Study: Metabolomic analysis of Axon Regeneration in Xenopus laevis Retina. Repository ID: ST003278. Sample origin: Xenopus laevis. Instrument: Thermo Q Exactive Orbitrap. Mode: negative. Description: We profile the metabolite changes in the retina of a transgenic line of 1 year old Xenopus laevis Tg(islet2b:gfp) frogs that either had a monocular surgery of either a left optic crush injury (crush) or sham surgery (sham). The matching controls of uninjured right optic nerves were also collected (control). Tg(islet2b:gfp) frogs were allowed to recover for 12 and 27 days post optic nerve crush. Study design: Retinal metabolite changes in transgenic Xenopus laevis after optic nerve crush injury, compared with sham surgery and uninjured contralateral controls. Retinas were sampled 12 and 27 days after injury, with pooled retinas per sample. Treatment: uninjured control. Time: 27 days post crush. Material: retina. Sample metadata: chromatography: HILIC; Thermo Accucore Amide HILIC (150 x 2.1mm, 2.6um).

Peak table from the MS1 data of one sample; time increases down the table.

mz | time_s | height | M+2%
322.893 | 352 | 3.0e3 | -
296.890 | 352 | 2.3e3 | -
308.916 | 352 | 2.1e3 | -
376.904 | 352 | 1.2e3 | -
80.974 | 354 | 1.2e4 | -
87.710 | 355 | 1.8e3 | -
789.371 | 355 | 1.7e3 | -
80.974 | 359 | 1.8e4 | -
87.715 | 359 | 1.6e3 | -
104.953 | 360 | 7.2e3 | -
80.974 | 363 | 2.3e4 | -
105.018 | 363 | 1.1e4 | -
82.971 | 363 | 9.4e3 | -
92.006 | 363 | 7.6e3 | -
93.007 | 363 | 3.3e3 | -
172.087 | 364 | 3.4e4 | -
162.838 | 364 | 3.3e4 | -
128.958 | 364 | 2.6e4 | -
316.948 | 364 | 2.5e4 | -
170.943 | 364 | 2.3e4 | -
124.006 | 364 | 2.0e4 | -
238.931 | 364 | 2.0e4 | -
221.053 | 364 | 1.6e4 | -
127.000 | 364 | 1.3e4 | -
231.081 | 364 | 1.3e4 | -
384.936 | 364 | 1.1e4 | -
264.935 | 364 | 1.1e4 | -
196.946 | 364 | 9.6e3 | -
306.919 | 364 | 9.3e3 | -
113.988 | 364 | 8.6e3 | -
332.922 | 364 | 7.6e3 | -
262.976 | 364 | 6.4e3 | -
374.907 | 364 | 6.2e3 | -
240.929 | 364 | 6.2e3 | -
228.903 | 364 | 5.9e3 | -
191.994 | 364 | 5.8e3 | -
174.955 | 364 | 5.4e3 | -
225.061 | 364 | 5.3e3 | -
204.944 | 364 | 5.2e3 | -
129.975 | 364 | 5.0e3 | -
330.964 | 364 | 5.0e3 | -
223.050 | 364 | 4.9e3 | -
326.904 | 364 | 4.8e3 | -
254.906 | 364 | 4.1e3 | -
452.923 | 364 | 3.9e3 | -
247.890 | 364 | 3.4e3 | -
257.919 | 364 | 3.3e3 | -
230.900 | 364 | 3.2e3 | -
308.916 | 364 | 3.2e3 | -
296.890 | 364 | 3.0e3 | -
398.951 | 364 | 2.9e3 | -
400.910 | 364 | 2.7e3 | -
442.894 | 364 | 2.7e3 | -
185.076 | 364 | 2.7e3 | -
364.878 | 364 | 2.5e3 | -
520.910 | 364 | 2.5e3 | -
242.943 | 364 | 2.3e3 | -
468.897 | 364 | 2.1e3 | -
181.965 | 364 | 2.1e3 | -
298.888 | 364 | 2.1e3 | -
327.970 | 364 | 2.0e3 | -
466.938 | 364 | 1.6e3 | -
376.904 | 364 | 1.6e3 | -
390.881 | 364 | 1.5e3 | -
162.838 | 368 | 3.1e4 | -
190.928 | 368 | 1.5e4 | -
164.835 | 368 | 9.4e3 | -
170.870 | 368 | 8.8e3 | -
134.864 | 368 | 6.9e3 | -
172.867 | 368 | 6.0e3 | -
189.931 | 368 | 5.8e3 | -
172.940 | 368 | 5.6e3 | -
228.903 | 368 | 5.1e3 | -
134.865 | 368 | 4.6e3 | -
218.093 | 368 | 4.2e3 | -
174.955 | 368 | 3.6e3 | -
146.938 | 368 | 3.5e3 | -
194.988 | 368 | 3.4e3 | -
179.902 | 368 | 2.8e3 | -
218.963 | 368 | 2.4e3 | -
325.907 | 368 | 1.9e3 | -
384.862 | 368 | 1.6e3 | -
102.956 | 369 | 1.9e4 | -
137.008 | 369 | 7.3e3 | -
258.916 | 369 | 6.9e3 | -
136.862 | 369 | 3.6e3 | -
82.953 | 369 | 3.3e3 | -
114.989 | 369 | 2.9e3 | -
217.029 | 369 | 2.3e3 | -
119.034 | 369 | 2.2e3 | -
87.712 | 369 | 1.5e3 | -
252.947 | 369 | 1.3e3 | -
80.974 | 370 | 2.2e4 | -
92.927 | 370 | 3.7e3 | -
87.715 | 371 | 2.1e3 | -
89.023 | 371 | 1.5e3 | -
87.712 | 373 | 1.9e3 | -
128.958 | 377 | 1.9e4 | -
316.948 | 377 | 1.8e4 | -
164.835 | 377 | 1.7e4 | -
170.870 | 377 | 1.7e4 | -
132.867 | 377 | 1.7e4 | -
238.931 | 377 | 1.4e4 | -
124.006 | 377 | 1.2e4 | -
172.867 | 377 | 1.2e4 | -
134.864 | 377 | 1.1e4 | -
127.000 | 377 | 1.0e4 | -
258.916 | 377 | 9.9e3 | -
221.053 | 377 | 9.4e3 | -
180.899 | 377 | 8.8e3 | -
231.081 | 377 | 7.9e3 | -
384.936 | 377 | 7.5e3 | -
189.931 | 377 | 6.9e3 | -
113.988 | 377 | 6.9e3 | -
196.946 | 377 | 5.9e3 | -
204.944 | 377 | 5.7e3 | -
130.061 | 377 | 5.5e3 | -
223.050 | 377 | 4.8e3 | -
228.903 | 377 | 4.8e3 | -
146.938 | 377 | 4.8e3 | -
240.929 | 377 | 4.7e3 | -
174.955 | 377 | 4.1e3 | -
198.049 | 377 | 3.9e3 | -
330.964 | 377 | 3.9e3 | -
191.994 | 377 | 3.3e3 | -
316.875 | 377 | 3.0e3 | -
94.924 | 377 | 2.9e3 | -
157.011 | 377 | 2.8e3 | -
394.891 | 377 | 2.4e3 | -
150.941 | 377 | 2.4e3 | -
254.906 | 377 | 2.3e3 | -
140.985 | 377 | 2.1e3 | -
340.919 | 377 | 1.9e3 | -
272.932 | 377 | 1.8e3 | -
250.884 | 377 | 1.6e3 | -
188.020 | 377 | 1.4e3 | -
186.917 | 377 | 1.4e3 | -
181.965 | 377 | 1.3e3 | -
137.008 | 379 | 6.8e3 | -
264.935 | 379 | 5.0e3 | -
160.915 | 379 | 4.0e3 | -
215.032 | 379 | 3.9e3 | -
374.907 | 379 | 3.1e3 | -
296.890 | 379 | 2.5e3 | -
128.877 | 379 | 1.6e3 | -
172.087 | 380 | 3.4e4 | -
208.064 | 380 | 1.2e4 | -
82.971 | 381 | 1.1e4 | -
92.006 | 381 | 8.5e3 | -
104.953 | 381 | 6.4e3 | -
789.409 | 381 | 1.8e3 | -
84.950 | 382 | 1.8e3 | -
87.717 | 383 | 1.5e3 | -
80.974 | 384 | 3.3e4 | -
210.061 | 385 | 3.8e3 | -
132.867 | 386 | 1.3e4 | -
190.928 | 386 | 1.2e4 | -
129.975 | 386 | 3.8e3 | -
93.007 | 389 | 1.7e3 | -
80.974 | 392 | 1.9e4 | -
132.867 | 393 | 1.2e4 | -
82.953 | 393 | 4.4e3 | -
146.938 | 393 | 3.3e3 | -
104.953 | 395 | 6.3e3 | -
230.900 | 395 | 3.0e3 | -
330.964 | 395 | 2.6e3 | -
215.032 | 396 | 3.9e3 | -
231.931 | 397 | 1.3e3 | -
308.916 | 400 | 1.3e3 | -
87.714 | 403 | 1.4e3 | -
132.867 | 404 | 1.6e4 | -
190.928 | 404 | 1.4e4 | -
174.864 | 404 | 1.8e3 | -
203.947 | 404 | 1.3e3 | -
250.884 | 404 | 1.3e3 | -
102.956 | 405 | 2.3e4 | -
82.971 | 405 | 1.3e4 | -
170.870 | 405 | 1.2e4 | -
258.916 | 405 | 7.4e3 | -
180.899 | 405 | 7.4e3 | -
104.953 | 405 | 6.5e3 | -
92.927 | 405 | 6.3e3 | -
93.007 | 405 | 4.7e3 | -
210.061 | 405 | 4.5e3 | -
215.032 | 405 | 4.1e3 | -
94.924 | 405 | 3.1e3 | -
87.712 | 405 | 1.9e3 | -
87.713 | 405 | 1.4e3 | -
134.864 | 409 | 7.3e3 | -
789.430 | 411 | 2.1e3 | -
87.715 | 411 | 1.7e3 | -
87.716 | 411 | 1.6e3 | -
132.867 | 413 | 3.5e4 | -
190.928 | 413 | 3.2e4 | -
102.956 | 413 | 1.7e4 | -
316.948 | 413 | 1.7e4 | -
238.931 | 413 | 1.7e4 | -
189.931 | 413 | 9.4e3 | -
127.000 | 413 | 8.7e3 | -
221.053 | 413 | 7.8e3 | -
104.953 | 413 | 7.5e3 | -
146.938 | 413 | 6.5e3 | -
228.903 | 413 | 6.4e3 | -
204.944 | 413 | 5.8e3 | -
264.935 | 413 | 5.5e3 | -
124.006 | 413 | 4.9e3 | -
161.842 | 413 | 3.8e3 | -
179.902 | 413 | 3.7e3 | -
208.934 | 413 | 3.6e3 | -
262.976 | 413 | 3.3e3 | -
231.081 | 413 | 3.2e3 | -
235.083 | 413 | 3.2e3 | -
209.068 | 413 | 3.2e3 | -
136.909 | 413 | 2.9e3 | -
452.923 | 413 | 2.6e3 | -
384.862 | 413 | 2.4e3 | -
218.963 | 413 | 2.4e3 | -
256.049 | 413 | 2.2e3 | -
150.941 | 413 | 2.2e3 | -
194.915 | 413 | 2.2e3 | -
140.985 | 413 | 2.0e3 | -
364.878 | 413 | 1.3e3 | -
87.716 | 414 | 1.4e3 | -
84.950 | 416 | 2.3e3 | -
107.993 | 416 | 1.4e3 | -
248.960 | 417 | 3.4e4 | -
190.928 | 417 | 3.3e4 | -
170.870 | 417 | 2.8e4 | -
208.064 | 417 | 2.4e4 | -
102.956 | 417 | 2.1e4 | -
172.867 | 417 | 1.8e4 | -
170.943 | 417 | 1.8e4 | -
128.958 | 417 | 1.7e4 | -
180.899 | 417 | 1.4e4 | -
258.916 | 417 | 1.3e4 | -
158.846 | 417 | 1.1e4 | -
105.018 | 417 | 1.0e4 | -
92.006 | 417 | 9.5e3 | -
136.862 | 417 | 9.1e3 | -
210.061 | 417 | 7.8e3 | -
174.955 | 417 | 7.0e3 | -
82.953 | 417 | 7.0e3 | -
248.887 | 417 | 6.4e3 | -
384.935 | 417 | 6.1e3 | -
172.940 | 417 | 6.0e3 | -
129.975 | 417 | 6.0e3 | -
113.988 | 417 | 6.0e3 | -
306.919 | 417 | 6.0e3 | -
166.832 | 417 | 5.8e3 | -
196.946 | 417 | 5.8e3 | -
126.880 | 417 | 5.5e3 | -
218.093 | 417 | 5.3e3 | -
326.903 | 417 | 5.2e3 | -
93.007 | 417 | 4.9e3 | -
240.928 | 417 | 4.8e3 | -
257.919 | 417 | 4.1e3 | -
332.922 | 417 | 4.0e3 | -
136.861 | 417 | 4.0e3 | -
182.896 | 417 | 3.9e3 | -
316.875 | 417 | 3.8e3 | -
184.886 | 417 | 3.5e3 | -
330.964 | 417 | 3.4e3 | -
128.877 | 417 | 3.4e3 | -
119.946 | 417 | 3.3e3 | -
174.864 | 417 | 3.3e3 | -
94.924 | 417 | 3.1e3 | -
192.928 | 417 | 3.1e3 | -
230.900 | 417 | 3.0e3 | -
171.870 | 417 | 3.0e3 | -
89.023 | 417 | 2.9e3 | -
114.989 | 417 | 2.6e3 | -
118.930 | 417 | 2.3e3 | -
250.884 | 417 | 2.2e3 | -
340.919 | 417 | 1.9e3 | -
220.871 | 417 | 1.9e3 | -
145.941 | 417 | 1.8e3 | -
231.931 | 417 | 1.8e3 | -
87.716 | 417 | 1.7e3 | -
789.442 | 417 | 1.3e3 | -
191.994 | 417 | 1.2e3 | -
217.029 | 417 | 1.2e3 | -
87.716 | 422 | 1.6e3 | -
132.867 | 424 | 2.3e4 | -
180.899 | 424 | 1.0e4 | -
128.958 | 424 | 9.3e3 | -
272.932 | 424 | 1.7e3 | -
150.886 | 424 | 1.3e3 | -
80.974 | 426 | 2.7e4 | -
102.956 | 427 | 1.6e4 | -
92.927 | 427 | 4.9e3 | -
104.953 | 427 | 4.9e3 | -
87.711 | 431 | 1.7e3 | -
132.867 | 437 | 2.9e4 | -
190.928 | 437 | 2.4e4 | -
102.956 | 437 | 2.2e4 | -
208.064 | 437 | 2.2e4 | -
170.870 | 437 | 2.1e4 | -
170.943 | 437 | 1.4e4 | -
238.931 | 437 | 1.2e4 | -
82.971 | 437 | 1.2e4 | -
258.916 | 437 | 1.1e4 | -
92.006 | 437 | 8.8e3 | -
174.955 | 437 | 7.5e3 | -
82.953 | 437 | 7.4e3 | -
113.988 | 437 | 5.6e3 | -
179.902 | 437 | 3.5e3 | -
452.923 | 437 | 1.9e3 | -
182.022 | 437 | 1.5e3 | -
181.899 | 437 | 1.4e3 | -
789.411 | 440 | 1.3e3 | -
134.864 | 441 | 1.4e4 | -
128.958 | 441 | 8.1e3 | -
332.922 | 445 | 2.5e3 | -
132.867 | 446 | 3.2e4 | -
248.960 | 446 | 2.8e4 | -
170.870 | 446 | 1.9e4 | -
134.864 | 446 | 1.8e4 | -
170.943 | 446 | 1.3e4 | -
316.948 | 446 | 1.2e4 | -
238.931 | 446 | 1.1e4 | -
136.862 | 446 | 8.4e3 | -
128.958 | 446 | 7.7e3 | -
228.903 | 446 | 4.8e3 | -
196.946 | 446 | 4.1e3 | -
264.935 | 446 | 3.7e3 | -
230.900 | 446 | 2.3e3 | -
145.941 | 446 | 1.8e3 | -
186.883 | 446 | 1.7e3 | -
165.836 | 446 | 1.6e3 | -
308.916 | 446 | 1.5e3 | -
164.947 | 446 | 1.4e3 | -
87.713 | 450 | 1.7e3 | -
80.974 | 452 | 3.5e4 | -
87.713 | 452 | 1.8e3 | -
190.928 | 455 | 3.1e4 | -
172.867 | 455 | 1.6e4 | -
180.899 | 455 | 1.3e4 | -
128.958 | 455 | 1.2e4 | -
258.916 | 455 | 1.2e4 | -
158.846 | 455 | 1.1e4 | -
174.955 | 455 | 8.6e3 | -
248.887 | 455 | 6.9e3 | -
166.832 | 455 | 6.7e3 | -
204.944 | 455 | 6.6e3 | -
146.938 | 455 | 6.0e3 | -
384.936 | 455 | 5.8e3 | -
306.919 | 455 | 5.8e3 | -
126.880 | 455 | 5.2e3 | -
182.896 | 455 | 4.6e3 | -
136.861 | 455 | 4.5e3 | -
169.873 | 455 | 4.1e3 | -
128.877 | 455 | 4.1e3 | -
235.083 | 455 | 3.9e3 | -
179.902 | 455 | 3.5e3 | -
162.912 | 455 | 3.5e3 | -
119.946 | 455 | 3.4e3 | -
209.068 | 455 | 3.4e3 | -
257.919 | 455 | 3.2e3 | -
184.886 | 455 | 3.2e3 | -
296.890 | 455 | 3.1e3 | -
247.890 | 455 | 2.9e3 | -
316.875 | 455 | 2.9e3 | -
384.862 | 455 | 2.5e3 | -
174.864 | 455 | 2.5e3 | -
136.909 | 455 | 2.3e3 | -
187.860 | 455 | 2.2e3 | -
330.964 | 455 | 2.1e3 | -
171.870 | 455 | 2.0e3 | -
298.888 | 455 | 1.9e3 | -
138.859 | 455 | 1.9e3 | -
188.971 | 455 | 1.8e3 | -
168.875 | 455 | 1.7e3 | -
150.886 | 455 | 1.7e3 | -
400.910 | 455 | 1.7e3 | -
152.883 | 455 | 1.7e3 | -
155.873 | 455 | 1.7e3 | -
238.858 | 455 | 1.6e3 | -
140.912 | 455 | 1.6e3 | -
118.930 | 455 | 1.4e3 | -
200.119 | 455 | 1.4e3 | -
789.429 | 455 | 1.3e3 | -
134.864 | 458 | 1.4e4 | -
256.049 | 458 | 2.6e3 | -
164.926 | 458 | 1.9e3 | -
188.932 | 458 | 1.7e3 | -
249.964 | 458 | 1.4e3 | -
181.976 | 458 | 1.3e3 | -
87.717 | 459 | 1.2e3 | -
102.956 | 461 | 2.6e4 | -
170.870 | 461 | 1.5e4 | -
92.006 | 461 | 1.4e4 | -
104.953 | 461 | 8.7e3 | -
92.927 | 461 | 6.4e3 | -
93.007 | 461 | 5.5e3 | -
94.924 | 461 | 4.3e3 | -
158.990 | 461 | 3.4e3 | -
89.023 | 461 | 3.0e3 | -
208.064 | 462 | 2.0e4 | -
105.018 | 462 | 1.2e4 | -
210.061 | 462 | 5.4e3 | -
